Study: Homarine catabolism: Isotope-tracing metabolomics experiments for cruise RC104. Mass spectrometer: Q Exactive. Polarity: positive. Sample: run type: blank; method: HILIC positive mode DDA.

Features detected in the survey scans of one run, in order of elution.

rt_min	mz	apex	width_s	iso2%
18.95	150.027	7.0e3	35	-
18.98	283.954	1.0e4	49	-
18.98	512.895	9.9e3	94	-
18.98	123.706	6.3e3	15	-
18.98	200.034	6.1e3	25	-
19.00	241.010	7.3e3	6	-
19.00	138.103	6.0e3	7	-
19.02	111.541	1.1e4	44	-
19.02	269.974	9.9e3	35	-
19.02	103.087	8.7e3	44	-
19.02	468.905	8.2e3	18	-
19.02	187.126	7.9e3	42	-
19.02	300.965	7.6e3	17	-
19.02	110.060	7.3e3	19	-
19.05	304.993	8.4e3	15	-
19.05	117.102	8.4e3	23	-
19.07	303.959	1.4e4	61	-
19.07	123.394	1.3e4	22	-
19.07	195.088	8.7e3	24	-
19.07	289.000	8.4e3	19	-
19.07	256.976	8.3e3	57	-
19.07	384.402	8.2e3	38	-
19.07	295.978	8.0e3	19	-
19.07	648.884	7.7e3	58	-
19.09	243.016	9.5e3	160	-
19.09	394.007	8.7e3	13	-
19.09	172.958	8.2e3	13	-
19.09	669.865	8.2e3	11	-
19.09	315.003	7.5e3	44	-
19.11	198.009	3.4e4	14	-
19.11	319.115	9.0e3	21	-
19.11	470.938	6.5e3	13	-
19.14	142.048	1.4e4	8	-
19.14	286.985	8.4e3	25	-
19.16	206.934	9.5e3	156	-
19.16	163.524	7.4e3	26	-
19.16	181.994	7.0e3	12	-
19.16	213.281	6.6e3	43	-
19.16	164.612	6.6e3	30	-
19.16	192.954	6.1e3	15	-
19.18	95.019	8.5e3	14	-
19.18	165.030	7.7e3	18	-
19.18	184.032	5.8e3	24	-
19.21	172.116	8.3e3	67	-
19.21	100.051	6.9e3	32	-
19.21	121.973	6.2e3	21	-
19.21	123.055	6.2e3	10	-
19.23	99.971	1.1e4	167	-
19.23	165.051	8.8e3	81	-
19.23	196.975	8.4e3	24	-
19.23	88.089	7.8e3	22	-
19.23	536.165	6.1e3	9	-
19.23	126.020	6.0e3	16	-
19.25	156.983	2.9e4	49	-
19.27	109.076	7.8e3	37	-
19.27	140.017	7.8e3	29	-
19.27	259.008	7.5e3	21	-
19.27	294.979	6.9e3	7	-
19.27	198.001	5.7e3	18	-
19.30	222.024	1.3e4	29	-
19.30	319.115	8.6e3	7	-
19.30	74.531	8.1e3	17	-
19.30	331.011	7.9e3	5	-
19.30	138.103	5.8e3	13	-
19.32	142.048	1.6e4	14	-
19.32	112.051	1.0e4	87	-
19.32	142.996	8.4e3	44	-
19.32	141.022	8.4e3	10	-
19.32	83.039	8.4e3	26	-
19.34	166.073	1.1e4	10	-
19.34	197.128	7.8e3	19	-
19.34	272.142	7.4e3	15	-
19.34	122.970	6.2e3	11	-
19.37	105.074	8.3e3	41	-
19.39	73.077	9.1e3	40	-
19.39	73.078	8.9e3	33	-
19.39	229.072	8.8e3	44	-
19.39	125.047	8.7e3	15	-
19.39	324.968	6.2e3	22	-
19.39	102.013	6.1e3	23	-
19.41	175.119	1.8e4	38	-
19.41	542.940	1.6e4	41	-
19.41	123.394	1.1e4	15	-
19.41	354.978	8.6e3	22	-
19.41	238.951	6.2e3	11	-
19.44	123.066	9.4e3	61	-
19.46	238.988	3.2e4	501	-
19.46	167.013	7.7e3	54	-
19.48	88.022	8.0e3	11	-
19.48	353.981	6.9e3	11	-
19.48	211.108	6.2e3	15	-
19.48	75.094	5.8e3	8	-
19.51	409.984	8.4e3	9	-
19.51	172.958	8.3e3	16	-
19.51	117.102	7.0e3	59	-
19.53	268.977	8.5e3	50	-
19.53	98.989	6.8e3	11	-
19.53	375.116	6.6e3	25	-
19.55	255.962	1.2e4	25	-
19.55	524.896	1.0e4	14	-
19.55	361.919	8.5e3	15	-
19.55	123.112	6.3e3	11	-
19.55	74.033	6.3e3	10	-
19.55	295.978	6.0e3	21	-
19.57	259.020	9.5e3	51	-
19.57	87.056	6.8e3	28	-
19.57	642.887	6.3e3	5	-
19.57	162.128	5.8e3	19	-
19.60	104.049	9.5e3	19	-
19.60	123.066	8.0e3	15	-
19.60	197.017	7.5e3	12	-
19.60	126.020	6.0e3	15	-
19.60	152.128	5.9e3	14	-
19.62	156.983	2.6e4	48	-
19.62	142.048	1.8e4	31	-
19.62	394.006	1.0e4	32	-
19.62	223.050	9.8e3	14	-
19.62	558.917	8.6e3	19	-
19.62	165.051	8.4e3	22	-
19.62	294.979	8.2e3	12	-
19.62	436.342	7.7e3	59	-
19.62	344.955	7.5e3	8	-
19.62	499.951	6.9e3	41	-
19.62	495.883	6.1e3	21	-
19.64	525.893	1.1e4	39	-
19.64	74.531	9.3e3	18	-
19.64	315.004	8.9e3	32	-
19.64	117.066	8.4e3	19	-
19.64	280.002	6.2e3	15	-
19.67	273.253	2.0e4	28	-
19.67	229.199	1.2e4	99	-
19.67	115.060	9.7e3	94	-
19.67	178.082	8.8e3	24	-
19.67	254.999	8.5e3	21	-
19.67	290.269	8.4e3	32	-
19.67	259.008	8.0e3	11	-
19.67	112.087	6.5e3	24	-
19.67	221.987	6.1e3	14	-
19.67	237.954	5.7e3	11	-
19.69	123.394	1.4e4	25	-
19.69	225.984	1.1e4	71	-
19.69	384.403	8.4e3	28	-
19.69	88.089	8.3e3	25	-
19.69	158.986	6.5e3	20	-
19.69	289.984	6.1e3	17	-
19.69	163.525	5.5e3	13	-
19.71	498.914	1.2e4	87	-
19.71	181.163	7.7e3	42	-
19.71	184.037	7.4e3	28	-
19.71	122.969	6.6e3	13	-
19.71	519.888	6.4e3	15	-
19.74	198.009	3.0e4	7	-
19.74	315.999	8.5e3	21	-
19.74	470.938	8.3e3	35	-
19.74	142.123	7.7e3	21	-
19.74	200.045	6.7e3	26	-
19.74	289.958	6.2e3	21	-
19.76	223.021	1.5e4	112	-
19.76	309.953	1.0e4	45	-
19.76	434.929	8.0e3	49	-
19.76	141.006	7.2e3	21	-
19.76	226.159	6.2e3	30	-
19.78	242.996	9.3e3	45	-
19.78	95.086	8.9e3	101	-
19.78	500.947	6.6e3	11	-
19.78	183.081	6.4e3	17	-
19.78	330.975	6.2e3	41	-
19.81	91.030	2.1e4	70	-
19.81	74.033	9.8e3	14	-
19.81	73.040	6.5e3	22	-
19.81	180.997	6.4e3	13	-
19.83	269.974	8.9e3	22	-
19.83	304.993	7.9e3	33	-
19.83	253.961	6.3e3	15	-
19.83	88.088	5.9e3	10	-
19.85	192.954	8.2e3	10	-
19.85	151.096	6.7e3	6	-
19.88	198.010	3.3e4	7	-
19.88	198.128	7.1e3	14	-
19.90	118.123	8.2e3	74	-
19.90	384.402	6.8e3	11	-
19.90	149.060	6.0e3	17	-
19.93	142.048	1.6e4	9	-
19.93	60.058	8.3e3	13	-
19.93	669.864	8.1e3	10	-
19.93	198.001	6.7e3	9	-
19.95	156.983	2.3e4	7	-
19.95	219.989	2.2e4	263	-
19.95	97.040	1.1e4	209	-
19.95	172.116	7.9e3	31	-
19.97	244.934	8.1e3	47	-
19.97	290.269	8.0e3	9	-
19.97	308.957	6.7e3	11	-
19.97	112.087	6.3e3	13	-
20.00	123.394	1.1e4	10	-
20.00	649.881	9.7e3	91	-
20.00	197.972	9.6e3	226	-
20.00	109.076	9.0e3	27	-
20.00	151.131	7.6e3	27	-
20.00	345.916	7.4e3	19	-
